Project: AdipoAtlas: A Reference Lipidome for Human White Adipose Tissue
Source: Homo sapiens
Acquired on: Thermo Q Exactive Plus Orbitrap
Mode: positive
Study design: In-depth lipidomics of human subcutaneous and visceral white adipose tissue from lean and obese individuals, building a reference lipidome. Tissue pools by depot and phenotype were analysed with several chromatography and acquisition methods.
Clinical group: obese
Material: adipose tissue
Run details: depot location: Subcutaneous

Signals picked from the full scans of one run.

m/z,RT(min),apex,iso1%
158.972,0.10,1.0e7,4
176.983,0.12,5.9e6,-
157.975,0.12,2.0e7,-
199.039,0.18,2.6e6,-
157.975,0.21,2.1e7,4
175.985,0.21,5.8e6,-
158.012,0.21,5.3e6,5
158.972,0.25,8.9e6,-
199.001,0.28,3.8e7,6
199.999,0.28,1.3e7,1
198.185,0.28,6.1e6,14
157.975,0.31,1.9e7,-
181.028,0.35,4.3e6,7
157.975,0.41,1.8e7,-
159.970,0.41,7.3e6,-
176.983,0.42,3.0e6,-
158.027,0.42,2.8e6,-
229.010,0.48,3.7e6,9
708.512,0.58,3.0e6,49
446.399,0.59,2.2e8,31
429.373,0.59,2.0e8,31
530.457,0.59,7.8e6,36
444.384,0.59,5.3e6,32
419.352,0.59,4.9e6,-
415.357,0.59,4.9e6,24
440.352,0.59,3.9e6,33
428.389,0.59,3.3e6,36
234.185,0.61,1.9e7,14
462.394,0.61,8.2e6,33
431.352,0.61,5.7e6,31
460.269,0.62,4.9e6,-
648.629,0.62,4.1e6,-
250.119,0.62,3.2e6,-
440.410,0.62,3.0e6,-
549.488,0.62,2.8e6,36
323.222,0.62,2.8e6,-
213.102,0.62,2.5e6,-
279.159,0.63,1.2e8,16
382.368,0.63,9.3e7,25
876.802,0.63,5.3e7,63
874.786,0.63,4.6e7,62
848.771,0.63,3.6e7,54
428.410,0.63,3.5e7,27
205.086,0.63,3.3e7,13
663.454,0.63,3.1e7,47
444.405,0.63,2.9e7,28
484.473,0.63,2.3e7,29
610.541,0.63,2.0e7,41
902.818,0.63,2.0e7,-
612.557,0.63,1.8e7,44
482.457,0.63,1.7e7,29
900.802,0.63,1.6e7,60
822.755,0.63,1.5e7,66
872.770,0.63,1.5e7,62
294.207,0.63,1.4e7,19
680.480,0.63,1.4e7,43
846.755,0.63,1.4e7,60
820.739,0.63,1.4e7,55
420.332,0.63,1.3e7,25
638.572,0.63,1.1e7,38
556.530,0.63,1.1e7,43
445.368,0.63,1.0e7,23
391.284,0.63,9.5e6,27
312.160,0.63,8.0e6,-
898.786,0.63,7.6e6,53
584.525,0.63,7.5e6,37
568.530,0.63,7.3e6,38
794.724,0.63,7.0e6,50
464.447,0.63,6.9e6,35
641.582,0.63,6.7e6,42
427.357,0.63,6.5e6,-
577.519,0.63,5.8e6,48
401.342,0.63,5.3e6,35
181.029,0.63,4.8e6,-
565.405,0.63,4.7e6,-
550.520,0.63,4.7e6,40
150.027,0.63,4.6e6,-
575.504,0.63,4.6e6,28
818.723,0.63,4.3e6,50
430.244,0.63,3.8e6,-
608.525,0.63,3.8e6,37
339.290,0.63,3.8e6,-
606.619,0.63,3.6e6,35
403.233,0.63,3.3e6,26
646.614,0.63,3.3e6,50
370.295,0.63,3.2e6,-
792.708,0.63,3.2e6,50
313.274,0.63,3.2e6,-
463.378,0.63,3.1e6,29
433.331,0.63,3.1e6,33
568.428,0.63,3.1e6,40
329.005,0.63,3.1e6,-
870.755,0.63,3.0e6,77
844.739,0.63,2.9e6,62
632.634,0.63,2.7e6,-
896.771,0.63,2.7e6,69
578.587,0.63,2.6e6,42
796.741,0.63,2.5e6,55
850.787,0.63,1.7e7,-
636.557,0.63,7.4e6,45
165.051,0.63,2.8e6,-
634.541,0.63,2.6e6,49
582.510,0.64,2.7e6,48
903.821,0.65,1.2e7,44
165.048,0.65,9.0e6,16
309.206,0.65,4.8e6,-
336.326,0.65,4.0e6,-
354.300,0.65,2.6e6,-
851.790,0.66,1.1e7,26
385.347,0.66,9.0e6,-
350.290,0.66,7.7e6,21
538.520,0.66,6.0e6,-
165.091,0.66,5.1e6,-
225.069,0.66,4.7e6,-
219.174,0.66,4.2e6,-
299.121,0.66,3.3e6,-
536.504,0.66,3.0e6,-
487.324,0.66,2.7e6,-
338.342,0.67,1.1e8,24
415.212,0.67,4.9e7,27
432.238,0.67,4.9e7,26
430.381,0.67,2.8e7,41
286.144,0.67,2.8e7,19
267.172,0.67,2.6e7,-
228.196,0.67,2.1e7,15
211.110,0.67,6.0e6,-
227.201,0.67,4.8e6,-
247.227,0.67,4.1e6,-
399.251,0.67,4.1e6,-
290.114,0.67,4.0e6,-
221.117,0.67,4.0e6,-
443.298,0.67,3.9e6,-
275.258,0.67,3.5e6,-
327.008,0.67,3.5e6,-
310.311,0.67,3.4e6,-
436.296,0.67,3.4e6,-
306.300,0.67,3.3e6,-
485.359,0.67,3.3e6,-
437.194,0.67,3.0e6,-
520.509,0.67,2.8e6,-
377.290,0.67,2.7e6,-
205.080,0.68,8.3e7,12
316.212,0.68,3.0e7,21
294.228,0.68,2.7e7,17
171.138,0.68,1.8e7,13
394.317,0.68,1.3e7,22
324.290,0.68,1.2e7,-
301.141,0.68,7.6e6,22
414.322,0.68,6.5e6,-
370.188,0.68,6.4e6,-
522.471,0.68,5.8e6,29
466.374,0.68,5.5e6,-
860.604,0.68,5.4e6,50
336.311,0.68,5.2e6,23
422.348,0.68,4.9e6,-
507.452,0.68,4.8e6,-
236.184,0.68,4.5e6,-
163.075,0.68,3.8e6,-
289.274,0.68,3.7e6,-
399.272,0.68,3.6e6,-
378.322,0.68,3.5e6,-
308.280,0.68,3.3e6,-
333.264,0.68,3.2e6,-
319.284,0.68,3.1e6,-
675.676,0.68,3.0e6,50
599.391,0.68,2.9e6,-
239.128,0.68,2.9e6,-
806.562,0.68,2.7e6,52
346.223,0.68,2.7e6,-
291.253,0.68,2.6e6,-
277.201,0.69,2.4e7,15
227.164,0.69,4.0e6,-
233.175,0.69,3.1e6,-
152.071,0.69,2.9e6,-
211.169,0.69,2.6e6,-
289.110,0.69,1.9e7,-
438.343,0.69,1.4e7,23
240.144,0.69,7.2e6,-
251.149,0.69,4.5e6,-
183.102,0.69,3.5e6,-
207.159,0.70,5.4e7,11
224.186,0.70,1.8e7,13
268.176,0.70,6.9e6,-
179.092,0.70,6.3e6,-
299.183,0.70,6.0e6,18
350.327,0.70,5.6e6,-
196.118,0.70,3.3e6,-
219.095,0.70,3.1e6,-
164.040,0.70,2.7e6,-
235.181,0.71,3.0e7,-
223.118,0.71,1.4e7,-
458.348,0.71,1.3e7,25
394.353,0.71,6.1e6,-
229.141,0.71,5.3e6,-
274.180,0.71,4.6e6,-
216.085,0.71,2.7e6,-
380.337,0.72,6.6e6,21
291.107,0.72,6.1e6,-
179.064,0.72,5.3e6,-
325.293,0.72,2.6e6,-
